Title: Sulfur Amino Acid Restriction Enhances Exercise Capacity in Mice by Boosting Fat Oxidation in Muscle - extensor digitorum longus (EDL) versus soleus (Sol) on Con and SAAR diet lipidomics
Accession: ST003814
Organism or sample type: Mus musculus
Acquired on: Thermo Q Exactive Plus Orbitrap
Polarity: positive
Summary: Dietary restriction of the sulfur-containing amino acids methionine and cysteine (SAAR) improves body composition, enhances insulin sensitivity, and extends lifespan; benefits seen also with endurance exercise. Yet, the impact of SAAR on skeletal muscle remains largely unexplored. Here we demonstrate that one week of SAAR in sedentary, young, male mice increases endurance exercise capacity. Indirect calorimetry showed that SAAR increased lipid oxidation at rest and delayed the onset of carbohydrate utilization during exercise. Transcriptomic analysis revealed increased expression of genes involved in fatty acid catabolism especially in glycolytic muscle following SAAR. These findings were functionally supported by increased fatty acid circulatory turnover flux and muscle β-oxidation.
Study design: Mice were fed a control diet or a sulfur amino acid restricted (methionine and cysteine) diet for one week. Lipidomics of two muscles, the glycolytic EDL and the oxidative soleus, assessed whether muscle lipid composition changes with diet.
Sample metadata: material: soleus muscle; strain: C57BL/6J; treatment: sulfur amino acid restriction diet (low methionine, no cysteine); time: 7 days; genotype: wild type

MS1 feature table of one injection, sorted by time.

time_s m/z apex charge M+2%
1156 848.665 5.4e5 - -
1156 666.599 3.8e5 - -
1158 950.794 2.6e6 1 28
1158 849.691 1.8e6 1 -
1158 863.690 1.8e6 1 31
1158 992.768 1.5e6 1 -
1158 906.751 1.4e6 - -
1158 827.711 1.4e6 1 -
1158 886.784 1.4e6 1 -
1158 958.802 6.9e5 1 -
1158 968.823 6.0e5 - -
1158 965.812 4.0e5 - -
1159 845.524 1.6e6 1 -
1159 718.616 5.5e5 - -
1159 753.763 5.3e5 - -
1160 838.785 3.0e6 1 19
1160 852.798 1.3e6 1 -
1160 766.777 6.3e5 - -
1160 683.525 5.2e5 - -
1162 869.939 1.4e6 - -
1162 932.769 1.2e6 1 -
1162 942.810 1.1e6 1 -
1162 337.273 4.7e5 - -
1162 493.407 3.4e5 - -
1163 935.778 2.1e6 1 -
1163 875.707 1.9e6 1 -
1163 869.924 1.4e6 - -
1163 907.755 9.0e5 1 -
1163 495.440 5.8e5 - -
1163 984.819 5.5e5 1 -
1163 980.828 4.8e5 - -
1163 718.644 4.1e5 - -
1163 752.634 3.0e5 - -
1165 853.727 2.1e6 - -
1165 871.574 1.8e6 1 -
1165 523.471 1.5e6 1 -
1165 665.595 8.8e5 - -
1165 836.770 4.3e5 - -
1165 866.782 4.1e5 - -
1165 577.518 3.6e5 - -
1165 964.909 3.4e5 - -
1166 686.607 2.9e6 1 10
1166 261.220 3.6e5 - -
1167 521.455 1.8e6 1 -
1167 862.786 1.1e6 - -
1169 978.847 2.9e6 1 -
1169 968.768 2.2e6 1 -
1169 597.487 7.5e5 - -
1169 892.796 7.0e5 1 -
1169 803.711 5.0e5 - -
1169 934.804 4.2e5 - -
1170 901.721 1.2e6 1 -
1170 879.742 1.1e6 1 -
1170 961.793 9.6e5 1 -
1170 895.915 9.4e5 - -
1170 821.493 7.8e5 1 -
1170 819.992 7.5e5 1 -
1170 825.691 6.5e5 1 -
1172 548.474 1.6e6 - -
1172 804.715 4.5e5 - -
1173 908.769 1.7e6 - -
1173 782.721 1.2e6 1 -
1173 994.786 7.8e5 1 -
1173 666.600 3.5e5 - -
1174 851.707 1.3e6 1 24
1174 889.805 9.7e5 - -
1174 847.528 6.0e5 - -
1174 263.236 4.9e5 - -
1174 551.494 3.5e5 - -
1176 911.780 2.1e6 1 -
1176 847.540 1.5e6 1 -
1176 845.972 1.5e6 1 -
1176 829.728 1.1e6 - -
1176 918.810 1.0e6 1 -
1176 845.958 7.3e5 - -
1176 956.826 5.8e5 - -
1176 990.845 5.6e5 1 -
1176 577.509 5.2e5 - -
1176 974.837 3.9e5 - -
1177 970.782 1.7e6 1 -
1177 934.785 1.3e6 1 -
1177 909.772 1.1e6 - -
1177 971.843 7.1e5 - -
1177 960.819 7.1e5 1 -
1177 926.798 4.0e5 - -
1177 903.780 3.1e5 - -
1179 595.940 4.6e5 - -
1180 576.506 2.6e6 - -
1180 871.947 1.7e6 - -
1180 982.842 4.5e5 - -
1180 770.760 3.9e5 - -
1180 996.798 3.7e5 - -
1180 590.425 3.4e5 - -
1181 937.795 2.9e6 1 -
1181 873.592 2.2e6 1 -
1181 877.721 1.8e6 1 19
1181 914.818 1.4e6 - -
1181 871.959 1.1e6 - -
1181 986.835 5.9e5 - -
1181 319.262 3.0e5 - -
1183 855.742 2.0e6 1 -
1183 944.827 1.1e6 - -
1183 992.861 6.2e5 1 -
1184 852.802 5.4e5 1 -
1184 849.671 3.9e5 - -
1184 672.591 3.3e5 - -
1186 880.832 1.8e6 1 -
1186 881.757 1.6e6 1 -
1186 970.840 8.5e5 - -
1186 973.801 6.6e5 - -
1186 977.825 4.3e5 - -
1187 927.816 2.8e6 - -
1187 900.650 8.3e5 1 -
1187 603.524 4.7e5 - -
1187 996.858 3.4e5 - -
1188 963.810 1.6e6 1 24
1188 897.921 1.3e6 - -
1188 523.471 9.6e5 - -
1188 864.781 5.1e5 - -
1188 822.000 4.1e5 - -
1188 759.672 3.5e5 - -
1188 955.812 3.4e5 - -
1188 633.530 3.1e5 - -
1190 903.739 1.7e6 1 24
1190 910.783 1.4e6 - -
1190 827.708 6.6e5 1 -
1191 806.569 3.0e6 1 -
1191 834.600 1.9e6 1 -
1191 779.592 1.1e6 1 -
1191 680.479 8.7e5 - -
1191 781.571 8.3e5 - -
1191 972.798 8.1e5 - -
1191 792.553 7.9e5 - -
1191 665.459 5.3e5 - -
1191 864.800 5.0e5 1 -
1191 805.726 3.2e5 - -
1193 394.221 4.7e5 - -
1193 579.525 3.2e5 - -
1194 849.556 1.4e6 1 -
1194 831.743 9.0e5 1 25
1194 962.836 8.3e5 1 -
1194 760.691 3.8e5 - -
1194 905.797 3.5e5 - -
1195 551.503 2.7e6 1 11
1195 853.723 1.6e6 1 -
1195 890.817 1.5e6 1 -
1195 847.977 1.4e6 1 -
1195 974.816 1.2e6 1 -
1195 920.826 1.0e6 1 -
1195 936.799 8.0e5 - -
1195 994.879 4.5e5 - -
1195 928.813 4.5e5 - -
1197 810.753 1.5e6 1 -
1197 515.423 4.6e5 - -
1200 873.965 1.5e6 - -
1200 946.841 1.3e6 1 -
1200 857.758 1.3e6 1 -
1200 876.626 6.8e5 - -
1201 939.812 2.0e6 1 -
1201 875.609 1.7e6 1 -
1201 879.738 1.7e6 1 21
1201 916.810 9.1e5 - -
1201 954.830 5.4e5 - -
1201 501.407 4.9e5 - -
1201 974.868 4.1e5 - -
1201 313.273 3.7e5 - -
1202 948.874 5.7e5 - -
1202 988.852 5.1e5 - -
1204 778.588 2.2e6 - -
1204 806.568 1.2e6 - -
1204 873.951 9.1e5 - -
1205 339.288 5.2e5 1 -
1208 965.827 1.6e6 1 -
1208 902.666 1.0e6 - -
1208 972.857 9.6e5 1 -
1209 905.755 1.8e6 1 -
1209 899.941 1.6e6 - -
1209 883.774 1.4e6 1 25
1209 865.760 3.5e5 - -
1209 962.816 3.4e5 - -
1211 880.831 2.4e6 1 28
1211 956.825 5.6e5 1 -
1211 979.844 5.4e5 - -
1211 871.759 4.0e5 - -
1212 996.895 1.4e6 1 -
1212 599.503 6.1e5 1 -
1212 829.725 4.6e5 - -
1212 866.815 4.6e5 1 -
1212 824.015 3.1e5 - -
1214 976.830 1.6e6 1 -
1214 938.816 1.0e6 - -
1214 834.761 5.9e5 - -
1214 832.773 5.0e5 - -
1214 669.333 4.9e5 - -
1214 754.739 4.2e5 - -
1215 855.738 1.5e6 1 -
1215 849.997 1.4e6 1 -
1215 892.832 1.2e6 1 -
1215 851.583 1.1e6 1 -
1215 964.850 7.7e5 1 -
